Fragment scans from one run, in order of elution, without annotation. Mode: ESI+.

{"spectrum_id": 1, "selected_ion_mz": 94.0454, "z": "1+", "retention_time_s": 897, "moz": [53.933,58.929,62.024,65.016,68.064,71.030,79.985,80.035,82.014,90.909], "y": [1.5,1.4,28.8,1.3,1.3,100.0,1.3,3.5,4.4,1.3]}

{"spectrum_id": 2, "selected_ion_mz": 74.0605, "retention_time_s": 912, "moz": [56.050,57.034,74.061], "y": [31.6,1.3,100.0]}

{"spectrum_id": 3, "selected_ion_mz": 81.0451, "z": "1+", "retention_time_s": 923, "moz": [53.998,54.034,66.022,79.055,81.045], "y": [15.8,83.5,1.8,4.4,100.0]}

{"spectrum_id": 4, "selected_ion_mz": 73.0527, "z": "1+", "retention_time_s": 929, "moz": [50.071,51.609,55.584,56.022,56.050,56.249,58.029,59.128,62.727,65.774,67.985,73.053], "y": [7.6,6.3,7.4,7.6,66.5,6.6,76.0,6.3,6.1,6.8,7.4,100.0]}

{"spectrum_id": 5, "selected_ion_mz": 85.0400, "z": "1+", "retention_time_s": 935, "moz": [58.029,58.066,58.917,68.050,85.040], "y": [14.8,42.0,8.5,55.0,100.0]}

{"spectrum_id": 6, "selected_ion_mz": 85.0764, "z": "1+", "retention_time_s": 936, "moz": [56.992,58.066,68.050,82.012,85.076], "y": [1.6,8.4,11.8,1.9,100.0]}

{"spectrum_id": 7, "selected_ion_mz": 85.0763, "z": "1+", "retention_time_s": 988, "moz": [54.892,58.066,68.050,85.076], "y": [3.0,15.6,13.8,100.0]}

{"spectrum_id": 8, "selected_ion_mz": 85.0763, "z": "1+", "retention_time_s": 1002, "moz": [57.896,58.066,63.037,68.050,85.076], "y": [1.6,10.7,1.4,16.4,100.0]}

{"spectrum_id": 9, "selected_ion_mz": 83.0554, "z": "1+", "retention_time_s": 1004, "moz": [53.003,55.042,56.050,57.053,58.029,66.034,67.030], "y": [1.2,1.4,99.0,100.0,1.5,1.4,3.5]}

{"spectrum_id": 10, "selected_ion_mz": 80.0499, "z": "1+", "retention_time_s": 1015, "moz": [52.019,53.003,53.027,53.039,80.050], "y": [4.4,8.1,5.9,10.2,100.0]}

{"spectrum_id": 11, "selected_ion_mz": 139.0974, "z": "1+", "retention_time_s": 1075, "moz": [56.050,70.066,72.081,80.050,81.045,83.061,95.061,96.056,96.081,97.064,97.076,98.071,122.071,139.098], "y": [24.2,19.4,13.3,13.2,19.9,14.2,19.3,13.8,15.1,23.1,34.3,16.1,42.8,100.0]}

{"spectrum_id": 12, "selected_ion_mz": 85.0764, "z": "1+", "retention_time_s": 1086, "moz": [56.050,58.066,68.050,77.076,85.076], "y": [3.7,15.3,24.6,2.3,100.0]}

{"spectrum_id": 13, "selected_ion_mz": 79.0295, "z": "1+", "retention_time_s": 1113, "moz": [52.019,53.003,66.034,79.030], "y": [100.0,3.6,1.4,11.0]}

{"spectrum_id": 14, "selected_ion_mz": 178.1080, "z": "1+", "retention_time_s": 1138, "moz": [54.034,68.050,69.045,81.045,83.061,95.061,96.056,108.056,110.071,135.066,136.087,137.082,161.082,178.109], "y": [23.8,29.2,17.3,17.5,19.9,56.4,25.8,16.7,53.9,17.9,75.3,74.8,35.4,100.0]}

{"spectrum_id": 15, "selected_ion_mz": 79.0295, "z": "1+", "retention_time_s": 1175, "moz": [52.019,53.003,66.034,79.030], "y": [100.0,4.6,2.1,10.2]}

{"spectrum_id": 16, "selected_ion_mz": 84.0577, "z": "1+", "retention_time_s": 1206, "moz": [55.042,56.050,57.053,67.030,67.055,82.048,84.056], "y": [2.3,78.5,100.0,4.5,2.5,1.2,60.5]}

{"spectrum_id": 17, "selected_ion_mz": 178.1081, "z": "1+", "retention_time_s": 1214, "moz": [54.034,68.050,69.045,81.045,83.061,95.061,96.056,109.076,110.071,120.056,136.087,137.082,161.082,178.109], "y": [20.1,29.0,16.2,13.4,14.6,55.5,22.6,14.3,57.2,15.4,73.3,75.1,22.9,100.0]}

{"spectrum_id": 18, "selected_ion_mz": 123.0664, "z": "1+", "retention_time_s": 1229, "moz": [54.034,55.030,55.038,68.050,80.050,81.045,82.040,82.049,82.053,82.066,95.061,96.056,96.064,123.066], "y": [36.6,20.1,9.7,14.5,10.2,61.9,23.4,20.2,92.7,21.1,18.8,21.0,17.0,100.0]}

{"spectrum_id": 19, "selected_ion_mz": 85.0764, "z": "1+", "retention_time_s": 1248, "moz": [58.066,68.050,83.053,85.076], "y": [19.3,27.5,1.4,100.0]}

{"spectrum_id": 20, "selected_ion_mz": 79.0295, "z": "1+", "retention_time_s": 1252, "moz": [52.019,53.003,66.034,79.030], "y": [100.0,4.0,2.8,10.5]}

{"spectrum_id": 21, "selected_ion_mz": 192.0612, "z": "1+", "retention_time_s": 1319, "moz": [68.943,68.953,68.983,82.014,86.993,100.025,105.003,110.009,118.035,118.984,123.964,128.019,146.030,151.035], "y": [13.7,34.1,29.7,19.0,33.5,41.0,21.1,16.6,7.6,11.3,5.4,100.0,12.1,19.3]}

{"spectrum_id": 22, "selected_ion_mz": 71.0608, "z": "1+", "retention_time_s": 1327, "moz": [52.779,54.034,54.130,54.903,55.528,56.011,56.050,68.783,71.061], "y": [1.7,23.4,1.9,1.7,1.5,1.6,2.1,1.7,100.0]}

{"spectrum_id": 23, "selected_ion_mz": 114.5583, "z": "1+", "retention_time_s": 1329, "moz": [56.050,62.024,67.030,69.070,70.066,71.030,72.081,73.040,74.024,80.035,82.014,94.045,100.025,103.050], "y": [1.7,22.1,26.6,2.2,3.4,100.0,2.7,3.5,1.5,5.3,1.3,4.6,5.5,1.8]}

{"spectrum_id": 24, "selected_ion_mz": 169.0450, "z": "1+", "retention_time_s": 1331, "moz": [67.935,68.936,86.946,86.956,86.964,86.993,100.025,113.964,118.035,127.972,128.019,136.045,141.951,146.030], "y": [20.1,46.7,12.5,26.0,12.9,14.8,38.8,14.1,100.0,22.8,26.5,43.4,13.9,68.3]}

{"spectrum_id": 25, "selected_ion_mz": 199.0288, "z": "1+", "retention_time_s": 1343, "moz": [60.987,63.003,74.097,78.997,97.008,100.076,106.992,120.024,125.003,129.979,130.008,148.018,158.003,176.013], "y": [5.5,6.1,12.2,47.8,70.7,3.1,55.5,2.8,100.0,2.5,4.4,4.8,44.9,17.2]}

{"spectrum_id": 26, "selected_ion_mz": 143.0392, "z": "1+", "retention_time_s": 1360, "moz": [57.034,60.958,60.987,69.034,78.997,97.008,97.029,101.071,102.013,120.024,123.834,125.023,138.034,143.040], "y": [2.1,5.4,29.7,2.9,47.7,50.1,3.2,15.8,5.6,100.0,2.1,4.1,11.5,2.8]}

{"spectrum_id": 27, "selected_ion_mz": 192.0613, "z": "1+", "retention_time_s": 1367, "moz": [68.983,72.938,82.014,86.993,100.025,105.004,110.009,118.035,123.014,123.964,128.019,146.030,151.035,169.034], "y": [21.1,4.9,13.9,32.5,42.2,34.9,8.7,10.7,4.8,5.5,100.0,16.6,7.0,6.3]}

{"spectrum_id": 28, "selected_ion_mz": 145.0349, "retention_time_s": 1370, "moz": [60.987,62.930,75.027,78.997,80.993,97.008,99.004,104.009,121.966,122.019,140.030,145.035], "y": [25.3,2.0,1.8,21.1,2.3,12.3,2.8,4.3,2.2,100.0,1.3,2.0]}

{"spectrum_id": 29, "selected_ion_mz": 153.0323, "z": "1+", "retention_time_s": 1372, "moz": [56.965,70.942,70.980,79.055,84.012,88.953,88.991,89.002,102.022,107.001,111.969,120.032,129.979,130.017], "y": [8.0,100.0,10.1,6.2,6.2,23.3,17.1,6.4,22.4,22.9,48.5,7.5,22.2,33.5]}

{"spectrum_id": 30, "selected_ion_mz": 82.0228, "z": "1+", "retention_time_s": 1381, "moz": [55.917,62.024,67.042,71.030], "y": [3.3,22.6,5.1,100.0]}

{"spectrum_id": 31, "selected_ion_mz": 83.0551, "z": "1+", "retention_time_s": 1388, "moz": [50.487,55.571,55.813,56.050,57.045,60.236,65.880,67.030,67.753], "y": [2.8,2.4,2.7,100.0,2.8,2.2,2.9,7.2,2.8]}

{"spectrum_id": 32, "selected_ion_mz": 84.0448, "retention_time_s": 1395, "moz": [56.050,67.030,84.045], "y": [20.4,0.9,100.0]}

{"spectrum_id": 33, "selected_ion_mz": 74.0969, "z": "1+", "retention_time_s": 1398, "moz": [56.050,57.034,57.071,74.097], "y": [100.0,12.6,1.9,78.9]}

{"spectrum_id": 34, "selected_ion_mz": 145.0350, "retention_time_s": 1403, "moz": [60.987,62.930,62.983,75.027,78.997,80.993,93.037,97.008,99.004,99.044,104.009,121.966,122.019], "y": [21.5,2.1,1.3,5.6,17.8,3.1,4.6,15.6,2.2,1.8,3.6,2.8,100.0]}

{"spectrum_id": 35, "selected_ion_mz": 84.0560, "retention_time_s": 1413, "moz": [56.050,67.030,67.055,84.056], "y": [29.3,1.7,0.9,100.0]}

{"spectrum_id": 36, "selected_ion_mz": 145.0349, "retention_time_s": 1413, "moz": [60.987,62.930,71.050,75.027,78.997,80.993,93.037,97.008,99.003,99.044,104.009,121.966,122.019,127.039], "y": [19.8,3.1,1.2,6.6,22.1,2.1,6.0,17.3,2.6,3.3,3.8,3.0,100.0,1.0]}

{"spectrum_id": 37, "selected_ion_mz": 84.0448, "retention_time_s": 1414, "moz": [56.050,67.030,84.045], "y": [18.9,0.9,100.0]}

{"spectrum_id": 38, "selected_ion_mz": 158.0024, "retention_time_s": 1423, "moz": [54.947,56.965,60.987,63.003,70.066,70.942,78.998,88.953,97.008,106.992,111.969,112.076,125.003,129.979], "y": [7.3,4.2,6.2,4.8,2.9,7.4,35.6,3.8,100.0,30.3,14.7,2.6,85.2,5.9]}

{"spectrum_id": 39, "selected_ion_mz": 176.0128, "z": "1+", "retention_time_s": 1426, "moz": [60.987,78.998,81.001,96.081,97.008,106.992,120.024,122.019,125.003,135.066,138.034,148.018,158.003,176.013], "y": [5.3,31.7,3.7,2.2,99.4,36.4,3.3,2.3,100.0,2.1,2.1,2.4,23.2,15.4]}

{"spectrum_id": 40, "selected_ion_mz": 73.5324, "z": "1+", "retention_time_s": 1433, "moz": [56.050,57.034,60.460,71.030], "y": [100.0,16.4,7.0,15.5]}

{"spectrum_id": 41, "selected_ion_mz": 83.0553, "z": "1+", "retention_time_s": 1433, "moz": [55.019,56.050,67.030,67.055], "y": [2.0,100.0,3.9,3.0]}

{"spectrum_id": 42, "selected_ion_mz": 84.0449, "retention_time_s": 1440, "moz": [53.003,56.050,84.045], "y": [0.5,20.0,100.0]}

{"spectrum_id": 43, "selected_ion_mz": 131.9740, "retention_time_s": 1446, "moz": [56.965,60.987,61.011,68.050,72.938,78.998,80.993,86.097,90.904,94.037,97.008,99.004,104.009,122.019], "y": [3.5,13.4,44.9,8.1,5.1,16.9,7.3,3.1,5.3,3.2,35.4,72.6,3.6,100.0]}

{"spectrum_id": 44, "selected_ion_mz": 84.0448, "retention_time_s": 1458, "moz": [56.050,84.045], "y": [19.6,100.0]}

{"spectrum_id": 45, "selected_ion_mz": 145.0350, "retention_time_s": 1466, "moz": [60.987,62.930,71.050,75.027,78.998,84.960,93.037,97.008,99.004,99.044,104.009,121.966,122.019,127.039], "y": [14.2,4.1,3.6,10.5,16.8,4.6,18.1,31.9,2.6,12.2,3.0,5.1,100.0,3.4]}

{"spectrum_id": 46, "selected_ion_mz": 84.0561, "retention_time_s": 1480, "moz": [56.050,67.030,78.899,84.056], "y": [22.6,1.2,0.6,100.0]}

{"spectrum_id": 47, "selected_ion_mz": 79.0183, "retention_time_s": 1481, "moz": [56.965,58.505,61.011,63.998,67.510,76.516,79.018,79.022], "y": [100.0,10.1,1.6,4.9,27.2,2.9,4.0,5.5]}

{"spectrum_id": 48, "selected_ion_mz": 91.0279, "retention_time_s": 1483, "moz": [56.032,56.965,59.931,65.039,68.012,70.013,72.938,74.048,79.018], "y": [2.0,100.0,1.8,7.9,9.8,2.4,12.9,3.3,4.9]}

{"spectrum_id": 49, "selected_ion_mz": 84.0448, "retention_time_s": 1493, "moz": [56.050,67.030,84.045], "y": [18.9,0.7,100.0]}

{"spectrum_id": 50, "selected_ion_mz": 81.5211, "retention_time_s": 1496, "moz": [53.943,56.965,62.992,73.927,78.931,79.055], "y": [4.9,100.0,4.8,4.4,4.6,20.7]}

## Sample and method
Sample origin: Arabidopsis thaliana
Acquired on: Q Exactive
Preparation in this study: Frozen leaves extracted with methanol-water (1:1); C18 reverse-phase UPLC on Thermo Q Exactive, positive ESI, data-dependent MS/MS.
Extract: methanol-water (1:1)
Genotype: wild type (Col)
Material: leaves
Time: 1 h after wounding
Setting: ambient light
Method: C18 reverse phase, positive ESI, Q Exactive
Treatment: wounding
Dataset: Athaliana WT mutant 0-6h positive mode
MassIVE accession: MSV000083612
